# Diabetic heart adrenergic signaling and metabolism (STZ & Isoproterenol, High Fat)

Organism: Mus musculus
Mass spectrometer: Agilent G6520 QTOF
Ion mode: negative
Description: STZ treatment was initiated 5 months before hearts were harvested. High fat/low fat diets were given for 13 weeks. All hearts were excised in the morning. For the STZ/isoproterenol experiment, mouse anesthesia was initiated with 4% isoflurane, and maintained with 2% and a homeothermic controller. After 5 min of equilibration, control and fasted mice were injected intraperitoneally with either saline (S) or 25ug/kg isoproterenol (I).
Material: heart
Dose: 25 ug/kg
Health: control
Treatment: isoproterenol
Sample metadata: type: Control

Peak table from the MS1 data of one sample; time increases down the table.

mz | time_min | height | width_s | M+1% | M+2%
118.070 | 4.38 | 3.5e3 | 45 | - | -
247.160 | 4.38 | 3.1e3 | 15 | 25 | -
176.033 | 4.38 | 1.3e3 | 11 | - | -
602.460 | 4.38 | 1.1e3 | 21 | 46 | -
796.497 | 4.38 | 8.6e2 | 40 | - | -
785.470 | 4.40 | 1.4e3 | 58 | - | -
479.157 | 4.40 | 1.1e3 | 31 | 47 | -
876.532 | 4.40 | 1.0e3 | 13 | - | -
727.525 | 4.40 | 1.0e3 | 31 | 63 | -
211.069 | 4.41 | 2.5e3 | 35 | - | -
345.228 | 4.41 | 1.8e3 | 34 | 33 | -
270.205 | 4.41 | 1.5e3 | 12 | - | -
573.379 | 4.41 | 1.3e3 | 22 | 38 | -
852.512 | 4.41 | 1.3e3 | 50 | - | -
443.113 | 4.41 | 1.3e3 | 6 | - | -
172.948 | 4.41 | 1.1e3 | 9 | - | -
294.202 | 4.41 | 1.0e3 | 26 | - | -
319.214 | 4.43 | 2.7e3 | 19 | 23 | -
511.283 | 4.43 | 1.6e3 | 20 | - | -
510.273 | 4.43 | 1.6e3 | 23 | - | -
190.974 | 4.43 | 1.5e3 | 7 | - | -
684.573 | 4.43 | 1.0e3 | 70 | 61 | -
683.571 | 4.43 | 7.8e2 | 40 | - | -
156.056 | 4.45 | 2.8e3 | 34 | - | -
784.466 | 4.45 | 2.3e3 | 59 | - | -
531.254 | 4.45 | 1.4e3 | 18 | 32 | -
555.138 | 4.45 | 1.3e3 | 19 | - | -
640.521 | 4.45 | 1.0e3 | 97 | - | -
235.160 | 4.45 | 1.0e3 | 15 | - | -
366.331 | 4.46 | 3.5e3 | 22 | 25 | -
407.141 | 4.46 | 1.8e3 | 48 | - | -
600.214 | 4.46 | 1.8e3 | 56 | - | -
311.206 | 4.46 | 1.1e3 | 21 | - | -
224.053 | 4.46 | 1.0e3 | 6 | - | -
233.141 | 4.46 | 8.9e2 | 16 | - | -
646.584 | 4.46 | 8.3e2 | 18 | - | -
897.600 | 4.46 | 8.2e2 | 30 | - | -
311.119 | 4.48 | 2.9e3 | 19 | - | -
93.029 | 4.48 | 1.8e3 | 49 | - | -
309.203 | 4.48 | 1.6e3 | 8 | - | -
609.353 | 4.48 | 1.3e3 | 22 | - | -
124.002 | 4.48 | 1.0e3 | 15 | - | -
286.089 | 4.48 | 8.3e2 | 26 | - | -
959.592 | 4.50 | 3.8e3 | 18 | 63 | -
268.188 | 4.50 | 1.9e3 | 16 | - | -
117.165 | 4.50 | 8.2e2 | 30 | - | -
641.535 | 4.50 | 7.8e2 | 48 | - | -
224.163 | 4.51 | 3.6e3 | 16 | - | -
285.090 | 4.51 | 3.0e3 | 114 | - | -
128.061 | 4.51 | 1.1e3 | 36 | - | -
658.554 | 4.51 | 8.6e2 | 74 | - | -
360.995 | 4.51 | 8.1e2 | 24 | - | -
599.212 | 4.53 | 3.0e3 | 59 | - | -
299.189 | 4.53 | 2.6e3 | 13 | 20 | -
1037.040 | 4.53 | 1.9e3 | 43 | - | -
283.019 | 4.53 | 1.8e3 | 22 | - | -
317.201 | 4.53 | 1.2e3 | 33 | - | -
821.517 | 4.53 | 7.7e2 | 5 | - | -
171.092 | 4.53 | 7.7e2 | 8 | - | -
642.535 | 4.55 | 1.4e3 | 98 | - | -
850.499 | 4.55 | 1.4e3 | 18 | - | -
124.001 | 4.55 | 1.1e3 | 50 | - | -
157.114 | 4.55 | 1.1e3 | 29 | - | -
211.159 | 4.55 | 9.7e2 | 17 | - | -
270.116 | 4.55 | 8.1e2 | 25 | - | -
229.135 | 4.56 | 1.5e3 | 18 | - | -
343.108 | 4.56 | 1.1e3 | 9 | - | -
214.179 | 4.58 | 1.1e3 | 14 | - | -
245.969 | 4.58 | 1.1e3 | 11 | - | -
409.291 | 4.60 | 1.6e3 | 19 | - | -
248.963 | 4.60 | 7.7e2 | 29 | - | -
341.061 | 4.61 | 2.8e3 | 75 | - | -
307.249 | 4.63 | 1.1e3 | 37 | - | -
711.917 | 4.63 | 8.7e2 | 161 | - | -
318.991 | 4.63 | 7.8e2 | 11 | - | -
269.114 | 4.65 | 3.6e3 | 23 | - | -
299.242 | 4.65 | 2.0e3 | 22 | - | -
309.199 | 4.65 | 1.7e3 | 17 | - | -
484.262 | 4.65 | 8.4e2 | 20 | - | -
221.145 | 4.66 | 2.9e3 | 18 | - | -
147.988 | 4.66 | 9.8e2 | 83 | - | -
342.124 | 4.68 | 8.9e2 | 19 | - | -
483.256 | 4.70 | 3.3e3 | 20 | - | -
310.269 | 4.70 | 1.1e3 | 33 | - | -
203.985 | 4.70 | 1.1e3 | 79 | - | -
605.384 | 4.70 | 7.7e2 | 14 | - | -
113.046 | 4.71 | 1.1e3 | 28 | - | -
885.578 | 4.71 | 1.1e3 | 39 | - | -
211.072 | 4.73 | 1.8e3 | 15 | - | -
921.598 | 4.73 | 1.3e3 | 58 | 58 | -
168.011 | 4.73 | 1.2e3 | 59 | - | -
817.512 | 4.75 | 3.1e3 | 55 | - | -
818.508 | 4.75 | 3.1e3 | 57 | - | -
170.003 | 4.75 | 1.2e3 | 52 | - | -
479.159 | 4.76 | 1.1e3 | 77 | - | -
145.994 | 4.78 | 2.7e3 | 85 | - | -
296.219 | 4.78 | 1.7e3 | 14 | - | -
407.275 | 4.78 | 1.6e3 | 17 | - | -
165.066 | 4.80 | 2.9e3 | 30 | - | -
442.120 | 4.80 | 1.2e3 | 55 | - | -
